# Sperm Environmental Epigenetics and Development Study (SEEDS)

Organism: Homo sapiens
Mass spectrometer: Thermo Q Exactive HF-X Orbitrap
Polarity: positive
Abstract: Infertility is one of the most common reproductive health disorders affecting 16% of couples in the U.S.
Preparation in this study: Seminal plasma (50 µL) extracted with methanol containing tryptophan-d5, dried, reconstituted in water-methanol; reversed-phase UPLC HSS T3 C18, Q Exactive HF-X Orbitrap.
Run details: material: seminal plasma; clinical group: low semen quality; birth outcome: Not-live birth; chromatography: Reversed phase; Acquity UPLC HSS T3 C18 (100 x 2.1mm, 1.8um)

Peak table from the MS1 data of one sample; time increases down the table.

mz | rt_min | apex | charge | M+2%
156.0657 | 1.21 | 4.4e5 | - | -
224.1128 | 1.21 | 4.0e5 | - | -
393.9830 | 1.24 | 1.2e7 | - | -
428.9781 | 1.24 | 6.5e6 | 1 | -
409.0194 | 1.24 | 5.9e6 | 1 | -
404.0349 | 1.24 | 3.4e6 | 2 | -
139.0048 | 1.24 | 3.4e6 | - | -
241.0819 | 1.24 | 2.9e6 | - | -
299.0617 | 1.24 | 2.3e6 | - | -
435.9775 | 1.24 | 2.1e6 | - | -
147.0325 | 1.24 | 2.1e6 | - | -
139.0065 | 1.24 | 2.0e6 | - | -
436.9857 | 1.24 | 1.9e6 | - | -
433.9786 | 1.24 | 1.5e6 | - | -
442.9767 | 1.24 | 1.3e6 | - | -
157.0170 | 1.24 | 1.2e6 | - | -
430.4907 | 1.24 | 1.1e6 | - | -
111.0102 | 1.24 | 1.0e6 | - | -
77.0038 | 1.24 | 9.6e5 | - | -
193.0397 | 1.24 | 9.2e5 | - | -
391.9875 | 1.24 | 8.6e5 | - | -
384.9881 | 1.24 | 8.2e5 | - | -
182.0814 | 1.24 | 7.7e5 | - | -
312.4820 | 1.24 | 7.5e5 | - | -
127.0867 | 1.24 | 7.2e5 | - | -
154.1309 | 1.24 | 6.5e5 | - | -
77.0045 | 1.24 | 6.2e5 | - | -
139.0086 | 1.24 | 5.9e5 | - | -
426.9829 | 1.24 | 5.4e5 | - | -
201.9561 | 1.24 | 3.9e5 | - | -
83.0604 | 1.24 | 3.7e5 | - | -
207.0325 | 1.24 | 3.6e5 | - | -
100.0838 | 1.24 | 3.5e5 | - | -
368.6590 | 1.26 | 1.1e7 | - | -
200.1031 | 1.26 | 1.0e7 | - | -
183.0766 | 1.26 | 7.6e6 | - | -
172.0969 | 1.26 | 5.4e6 | - | -
391.1828 | 1.26 | 5.0e6 | - | -
280.0904 | 1.26 | 4.1e6 | - | -
394.6448 | 1.26 | 3.9e6 | 2 | -
203.1027 | 1.26 | 3.6e6 | - | -
245.0769 | 1.26 | 2.8e6 | - | -
312.1111 | 1.26 | 1.2e6 | - | -
226.1185 | 1.26 | 1.2e6 | - | -
291.0822 | 1.26 | 9.7e5 | - | -
299.0793 | 1.26 | 9.0e5 | - | -
449.9848 | 1.26 | 8.2e5 | - | -
167.0102 | 1.26 | 7.1e5 | - | -
278.9798 | 1.26 | 5.2e5 | - | -
292.9590 | 1.28 | 7.1e6 | - | -
276.9867 | 1.28 | 4.2e6 | - | -
320.1452 | 1.28 | 3.6e6 | - | -
302.0983 | 1.28 | 2.8e6 | - | -
225.0605 | 1.28 | 2.3e6 | - | -
236.9983 | 1.28 | 2.1e6 | - | -
169.0109 | 1.28 | 1.8e6 | - | -
144.1021 | 1.28 | 1.8e6 | - | -
248.9918 | 1.28 | 1.3e6 | - | -
401.1780 | 1.28 | 9.7e5 | - | -
324.0802 | 1.28 | 9.1e5 | - | -
190.1075 | 1.28 | 9.1e5 | - | -
419.7028 | 1.28 | 8.1e5 | - | -
246.1336 | 1.28 | 7.9e5 | - | -
204.0191 | 1.28 | 7.1e5 | - | -
323.1349 | 1.28 | 6.8e5 | - | -
196.9928 | 1.28 | 5.7e5 | - | -
294.9594 | 1.28 | 5.7e5 | - | -
91.0543 | 1.28 | 5.1e5 | - | -
396.1515 | 1.30 | 1.5e7 | 1 | -
132.9584 | 1.30 | 6.5e6 | - | -
291.9512 | 1.30 | 3.4e6 | - | -
90.9478 | 1.30 | 2.6e6 | - | -
159.0132 | 1.30 | 2.6e6 | - | -
113.0234 | 1.30 | 2.6e6 | - | -
190.9639 | 1.30 | 1.7e6 | - | -
138.0551 | 1.30 | 1.7e6 | - | -
134.0050 | 1.30 | 1.1e6 | - | -
257.1496 | 1.30 | 6.5e5 | - | -
136.0759 | 1.30 | 5.1e5 | - | -
170.0813 | 1.32 | 7.5e6 | - | -
118.9428 | 1.32 | 4.7e6 | - | -
116.9860 | 1.32 | 2.6e6 | - | -
164.9847 | 1.32 | 2.1e6 | - | -
152.0708 | 1.32 | 1.1e6 | - | -
99.0439 | 1.32 | 9.3e5 | - | -
125.9612 | 1.32 | 5.2e5 | - | -
443.0527 | 1.34 | 3.0e6 | - | -
154.0865 | 1.34 | 2.5e6 | - | -
222.0296 | 1.34 | 1.8e6 | - | -
322.0769 | 1.34 | 1.1e6 | - | -
123.0110 | 1.36 | 8.1e6 | - | -
178.6548 | 1.36 | 7.9e6 | 2 | -
133.0317 | 1.36 | 4.3e6 | - | -
351.0742 | 1.36 | 4.3e6 | - | -
126.0168 | 1.36 | 2.0e6 | - | -
81.0004 | 1.36 | 1.7e6 | - | -
219.0871 | 1.36 | 1.7e6 | - | -
115.0211 | 1.36 | 1.6e6 | - | -
234.8352 | 1.36 | 1.5e6 | - | -
137.0266 | 1.36 | 1.0e6 | - | -
145.0318 | 1.36 | 8.5e5 | - | -
150.0262 | 1.36 | 8.3e5 | - | -
655.1253 | 1.36 | 8.1e5 | - | -
171.0325 | 1.36 | 5.3e5 | - | -
336.0968 | 1.38 | 1.7e7 | - | -
223.0472 | 1.38 | 1.3e7 | - | -
160.0470 | 1.38 | 1.2e7 | 1 | -
131.0161 | 1.38 | 1.2e7 | - | -
174.9727 | 1.38 | 1.2e7 | - | -
136.0106 | 1.38 | 1.0e7 | 1 | -
461.0596 | 1.38 | 9.9e6 | 1 | -
188.9883 | 1.38 | 9.9e6 | - | -
191.0736 | 1.38 | 8.1e6 | - | -
251.0348 | 1.38 | 7.8e6 | - | -
117.0004 | 1.38 | 7.7e6 | - | -
429.1222 | 1.38 | 7.2e6 | - | -
147.0474 | 1.38 | 6.7e6 | - | -
447.1328 | 1.38 | 6.5e6 | 1 | -
288.0898 | 1.38 | 5.2e6 | - | -
442.0412 | 1.38 | 4.7e6 | - | -
95.0160 | 1.38 | 4.6e6 | - | -
262.0605 | 1.38 | 4.6e6 | - | -
307.0998 | 1.38 | 4.5e6 | - | -
433.0463 | 1.38 | 4.3e6 | - | -
353.1083 | 1.38 | 4.2e6 | - | -
237.0246 | 1.38 | 4.1e6 | - | -
232.5545 | 1.38 | 3.8e6 | 2 | -
479.0707 | 1.38 | 3.7e6 | - | -
125.0267 | 1.38 | 3.7e6 | - | -
478.0624 | 1.38 | 3.6e6 | - | -
233.0509 | 1.38 | 3.4e6 | - | -
78.9847 | 1.38 | 3.4e6 | - | -
214.0419 | 1.38 | 3.2e6 | - | -
212.9883 | 1.38 | 3.1e6 | - | -
230.1057 | 1.38 | 2.9e6 | - | -
83.7729 | 1.38 | 2.8e6 | - | -
339.0866 | 1.38 | 2.6e6 | - | -
219.0140 | 1.38 | 2.5e6 | - | -
293.0507 | 1.38 | 2.4e6 | - | -
444.1243 | 1.38 | 2.3e6 | - | -
460.0517 | 1.38 | 2.2e6 | - | -
232.5521 | 1.38 | 2.0e6 | - | -
124.9903 | 1.38 | 2.0e6 | - | -
81.0700 | 1.38 | 1.9e6 | - | -
199.0092 | 1.38 | 1.9e6 | - | -
237.0902 | 1.38 | 1.9e6 | - | -
112.0105 | 1.38 | 1.9e6 | - | -
105.0006 | 1.38 | 1.7e6 | - | -
240.0384 | 1.38 | 1.7e6 | - | -
424.0304 | 1.38 | 1.6e6 | - | -
231.0332 | 1.38 | 1.6e6 | - | -
115.0059 | 1.38 | 1.5e6 | - | -
119.0161 | 1.38 | 1.4e6 | - | -
153.0215 | 1.38 | 1.4e6 | - | -
212.0948 | 1.38 | 1.4e6 | - | -
413.0875 | 1.38 | 1.3e6 | - | -
76.5236 | 1.38 | 1.3e6 | - | -
113.0078 | 1.38 | 1.3e6 | - | -
395.0772 | 1.38 | 1.3e6 | - | -
97.9949 | 1.38 | 1.2e6 | - | -
308.0012 | 1.38 | 1.1e6 | - | -
324.1110 | 1.38 | 1.1e6 | - | -
257.0241 | 1.38 | 1.1e6 | - | -
224.0457 | 1.38 | 1.0e6 | - | -
129.0368 | 1.38 | 7.9e5 | - | -
76.5243 | 1.38 | 7.3e5 | - | -
330.1578 | 1.38 | 6.7e5 | - | -
203.2232 | 1.40 | 1.1e7 | 1 | -
266.9982 | 1.40 | 9.1e6 | - | -
190.5380 | 1.40 | 8.5e6 | - | -
297.0314 | 1.40 | 4.8e6 | - | -
346.1246 | 1.40 | 4.6e6 | - | -
251.0259 | 1.40 | 3.9e6 | - | -
249.0765 | 1.40 | 3.5e6 | - | -
224.0633 | 1.40 | 3.5e6 | - | -
356.3021 | 1.40 | 3.4e6 | - | -
296.5737 | 1.40 | 3.1e6 | - | -
225.0430 | 1.40 | 2.1e6 | - | -
459.0256 | 1.40 | 1.9e6 | - | -
427.0764 | 1.40 | 1.6e6 | - | -
313.0036 | 1.40 | 1.5e6 | - | -
311.9959 | 1.40 | 1.3e6 | - | -
217.0504 | 1.40 | 1.3e6 | - | -
445.0874 | 1.40 | 1.2e6 | - | -
275.0347 | 1.40 | 1.2e6 | - | -
265.9905 | 1.40 | 1.1e6 | - | -
289.0217 | 1.40 | 8.2e5 | - | -
109.0317 | 1.40 | 6.9e5 | - | -
267.9980 | 1.40 | 5.9e5 | - | -
409.0656 | 1.40 | 5.5e5 | - | -
265.0029 | 1.40 | 5.2e5 | - | -
411.1115 | 1.40 | 4.7e5 | - | -
229.9748 | 1.42 | 8.5e6 | - | -
396.0411 | 1.42 | 5.3e6 | - | -
153.0354 | 1.42 | 5.2e6 | - | -
281.0744 | 1.42 | 5.2e6 | - | -
229.1548 | 1.42 | 5.0e6 | 1 | -
157.0131 | 1.42 | 4.9e6 | - | -
380.0685 | 1.42 | 3.4e6 | - | -
214.0024 | 1.42 | 3.1e6 | - | -
255.0592 | 1.42 | 3.0e6 | - | -
131.0471 | 1.42 | 2.9e6 | - | -
232.0129 | 1.42 | 2.7e6 | 1 | -
308.1459 | 1.42 | 2.4e6 | - | -
395.0331 | 1.42 | 2.4e6 | - | -
96.0445 | 1.42 | 2.2e6 | - | -
190.0824 | 1.42 | 1.5e6 | - | -
225.6574 | 1.42 | 1.3e6 | - | -
281.0511 | 1.42 | 1.3e6 | - | -
160.1333 | 1.42 | 1.1e6 | - | -
414.0277 | 1.42 | 1.1e6 | - | -
215.1392 | 1.42 | 1.1e6 | - | -
250.0378 | 1.42 | 1.0e6 | - | -
366.0797 | 1.42 | 1.0e6 | - | -
260.9930 | 1.42 | 9.1e5 | - | -
124.0392 | 1.42 | 7.8e5 | - | -
191.5898 | 1.42 | 7.3e5 | - | -
246.9775 | 1.42 | 7.1e5 | - | -
85.0523 | 1.42 | 7.0e5 | - | -
256.0295 | 1.42 | 6.6e5 | - | -
248.9879 | 1.42 | 6.5e5 | - | -
294.1183 | 1.42 | 6.0e5 | - | -
455.1185 | 1.42 | 5.9e5 | - | -
300.0611 | 1.42 | 5.9e5 | - | -
135.1210 | 1.42 | 5.2e5 | - | -
227.1027 | 1.44 | 6.1e6 | - | -
245.1133 | 1.44 | 5.1e6 | - | -
425.0423 | 1.44 | 3.4e6 | - | -
441.0151 | 1.44 | 3.0e6 | - | -
190.1075 | 1.44 | 1.2e6 | - | -
532.2370 | 1.44 | 1.1e6 | - | -
333.0636 | 1.44 | 1.0e6 | - | -
161.0116 | 1.44 | 7.4e5 | - | -
140.0020 | 1.44 | 7.0e5 | - | -
210.0762 | 1.44 | 5.7e5 | - | -
102.1279 | 1.44 | 5.3e5 | - | -
215.0164 | 1.46 | 1.8e7 | - | -
175.0239 | 1.46 | 1.2e7 | 1 | -
102.9704 | 1.46 | 1.1e7 | - | -
198.0092 | 1.46 | 3.6e6 | - | -
171.0290 | 1.46 | 2.9e6 | - | -
213.0249 | 1.46 | 2.2e6 | - | -
192.0504 | 1.46 | 1.9e6 | - | -
112.0112 | 1.46 | 1.5e6 | - | -
222.0304 | 1.46 | 1.2e6 | - | -
87.0078 | 1.46 | 8.6e5 | - | -
210.0610 | 1.46 | 6.0e5 | - | -
118.1228 | 1.48 | 1.4e7 | - | -
98.9843 | 1.48 | 3.8e6 | - | -
154.0476 | 1.48 | 2.8e6 | - | -
132.0657 | 1.48 | 2.5e6 | - | -
202.9639 | 1.48 | 2.2e6 | - | -
162.0762 | 1.48 | 1.7e6 | - | -
203.0031 | 1.48 | 1.7e6 | - | -
193.9974 | 1.48 | 1.6e6 | - | -
258.9762 | 1.48 | 1.4e6 | - | -
116.1072 | 1.48 | 7.8e5 | - | -
162.9914 | 1.48 | 5.7e5 | - | -
205.0021 | 1.48 | 5.3e5 | - | -
134.9579 | 1.48 | 4.2e5 | - | -
184.9534 | 1.48 | 3.3e5 | - | -
361.1719 | 1.50 | 2.5e6 | - | -
148.9760 | 1.50 | 2.3e6 | - | -
174.9915 | 1.50 | 1.6e6 | - | -
161.0123 | 1.50 | 1.5e6 | - | -
292.9591 | 1.50 | 1.1e6 | - | -
216.9796 | 1.50 | 9.9e5 | - | -
276.9868 | 1.50 | 9.6e5 | - | -
274.9485 | 1.50 | 9.2e5 | - | -
186.9916 | 1.50 | 9.0e5 | - | -
147.8180 | 1.50 | 5.7e5 | - | -
139.0060 | 1.50 | 5.6e5 | - | -
164.1072 | 1.50 | 5.5e5 | - | -
157.0175 | 1.50 | 4.6e5 | - | -
138.9917 | 1.50 | 4.2e5 | - | -
116.9663 | 1.50 | 3.8e5 | - | -
115.0755 | 1.50 | 3.6e5 | - | -
136.9897 | 1.50 | 3.4e5 | - | -
147.9660 | 1.50 | 3.4e5 | - | -
110.0351 | 1.52 | 1.7e7 | - | -
142.0613 | 1.52 | 1.8e6 | - | -
181.9875 | 1.52 | 1.7e6 | - | -
224.0671 | 1.52 | 1.7e6 | - | -
203.0527 | 1.52 | 1.3e6 | - | -
99.0435 | 1.52 | 9.6e5 | - | -
107.0490 | 1.52 | 6.5e5 | - | -
146.9377 | 1.52 | 6.5e5 | - | -
102.6170 | 1.52 | 4.6e5 | - | -
154.0379 | 1.55 | 9.3e6 | - | -
136.0747 | 1.55 | 9.1e6 | - | -
115.0503 | 1.55 | 8.2e6 | - | -
190.0712 | 1.55 | 6.3e6 | - | -
212.0531 | 1.55 | 4.8e6 | - | -
182.1173 | 1.55 | 1.9e6 | - | -
199.1078 | 1.55 | 1.5e6 | - | -
95.0485 | 1.55 | 9.8e5 | - | -
218.1157 | 1.55 | 5.7e5 | - | -
80.0496 | 1.55 | 3.9e5 | - | -
79.0543 | 1.57 | 5.1e5 | - | -
129.0661 | 1.57 | 3.3e5 | - | -
107.0492 | 1.58 | 1.7e7 | 1 | -
103.0543 | 1.58 | 1.6e7 | 1 | -
109.0649 | 1.58 | 1.2e7 | - | -
184.0604 | 1.58 | 9.8e6 | - | -
77.0387 | 1.58 | 5.3e6 | - | -
137.0729 | 1.58 | 4.1e6 | - | -
417.0743 | 1.58 | 4.1e6 | - | -
94.0414 | 1.58 | 3.5e6 | - | -
120.0570 | 1.58 | 3.5e6 | - | -
528.2781 | 1.58 | 2.9e6 | - | -
108.0809 | 1.58 | 2.6e6 | - | -
401.1021 | 1.58 | 2.4e6 | - | -
117.0574 | 1.58 | 2.2e6 | - | -
164.0707 | 1.58 | 1.5e6 | - | -
115.0391 | 1.58 | 1.3e6 | - | -
111.0442 | 1.58 | 1.2e6 | - | -
124.0392 | 1.58 | 9.3e5 | - | -
298.0861 | 1.58 | 6.2e5 | - | -
112.0871 | 1.58 | 4.2e5 | - | -
145.9976 | 1.58 | 3.6e5 | - | -
183.0787 | 1.60 | 1.8e7 | 1 | -
180.1021 | 1.60 | 6.3e6 | - | -
352.5209 | 1.60 | 4.5e6 | 3 | -
266.0335 | 1.60 | 3.3e6 | - | -
135.0680 | 1.60 | 3.0e6 | - | -
93.0700 | 1.60 | 2.0e6 | - | -
361.1394 | 1.60 | 2.0e6 | - | -
101.0234 | 1.60 | 1.5e6 | - | -
122.0602 | 1.60 | 1.4e6 | - | -
127.0504 | 1.60 | 5.8e5 | - | -
83.0492 | 1.60 | 5.0e5 | - | -
226.0430 | 1.60 | 4.4e5 | - | -
138.0915 | 1.62 | 1.7e7 | - | -
182.0750 | 1.62 | 1.3e7 | - | -
239.1003 | 1.62 | 8.4e6 | - | -
282.0059 | 1.62 | 3.3e6 | - | -
166.0863 | 1.62 | 2.2e6 | - | -
365.2759 | 1.62 | 1.1e6 | - | -
94.0652 | 1.62 | 8.2e5 | - | -
213.2075 | 1.62 | 6.1e5 | - | -
251.1602 | 1.62 | 5.4e5 | - | -
203.2231 | 1.65 | 1.7e7 | - | -
150.9690 | 1.65 | 1.2e7 | - | -
120.9810 | 1.65 | 1.1e7 | - | -
420.2971 | 1.65 | 7.9e6 | 1 | -
373.1355 | 1.65 | 3.8e6 | - | -
112.1122 | 1.65 | 2.2e6 | - | -
440.8848 | 1.65 | 1.2e6 | - | -
227.0223 | 1.65 | 6.8e5 | - | -
141.0140 | 1.65 | 5.1e5 | - | -
73.0649 | 1.67 | 1.7e7 | 1 | -
136.9533 | 1.67 | 1.1e7 | - | -
132.9584 | 1.67 | 1.1e7 | - | -
84.9598 | 1.67 | 8.9e6 | - | -
210.6522 | 1.67 | 8.5e6 | 2 | -
163.9768 | 1.67 | 8.4e6 | - | -
113.0574 | 1.67 | 7.8e6 | - | -
344.1340 | 1.67 | 7.2e6 | - | -
118.9428 | 1.67 | 7.0e6 | - | -
116.9860 | 1.67 | 4.7e6 | - | -
159.0133 | 1.67 | 4.1e6 | - | -
129.0184 | 1.67 | 3.8e6 | - | -
134.9966 | 1.67 | 3.6e6 | - | -
164.9847 | 1.67 | 3.0e6 | - | -
148.9760 | 1.67 | 2.5e6 | - | -
167.9717 | 1.67 | 2.4e6 | - | -
172.9926 | 1.67 | 2.2e6 | - | -
233.0092 | 1.67 | 2.2e6 | - | -
173.0290 | 1.67 | 2.0e6 | - | -
164.9483 | 1.67 | 1.9e6 | - | -
177.9564 | 1.67 | 1.9e6 | - | -
108.9584 | 1.67 | 1.7e6 | - | -
190.9639 | 1.67 | 1.7e6 | - | -
161.0123 | 1.67 | 1.7e6 | - | -
191.9722 | 1.67 | 1.6e6 | - | -
83.0217 | 1.67 | 1.4e6 | - | -
176.9846 | 1.67 | 1.3e6 | - | -
187.0083 | 1.67 | 1.3e6 | - | -
135.9455 | 1.67 | 1.2e6 | - | -
152.9695 | 1.67 | 1.0e6 | - | -
99.0439 | 1.67 | 9.7e5 | - | -
292.9591 | 1.67 | 8.8e5 | - | -
193.0022 | 1.67 | 8.2e5 | - | -
124.0395 | 1.67 | 8.0e5 | - | -
105.0034 | 1.67 | 7.3e5 | - | -
153.9561 | 1.67 | 7.1e5 | - | -
139.0183 | 1.67 | 7.1e5 | - | -
276.9868 | 1.67 | 6.8e5 | - | -
107.9506 | 1.67 | 6.1e5 | - | -
127.0348 | 1.67 | 5.6e5 | - | -
139.0731 | 1.67 | 5.2e5 | - | -
193.0345 | 1.67 | 5.2e5 | - | -
154.9820 | 1.67 | 4.9e5 | - | -
150.0586 | 1.67 | 4.8e5 | - | -
138.9916 | 1.67 | 4.8e5 | - | -
134.9579 | 1.67 | 4.7e5 | - | -
161.9815 | 1.67 | 4.7e5 | - | -
106.0265 | 1.67 | 4.0e5 | - | -
167.0133 | 1.67 | 3.6e5 | - | -
153.9925 | 1.67 | 3.4e5 | - | -
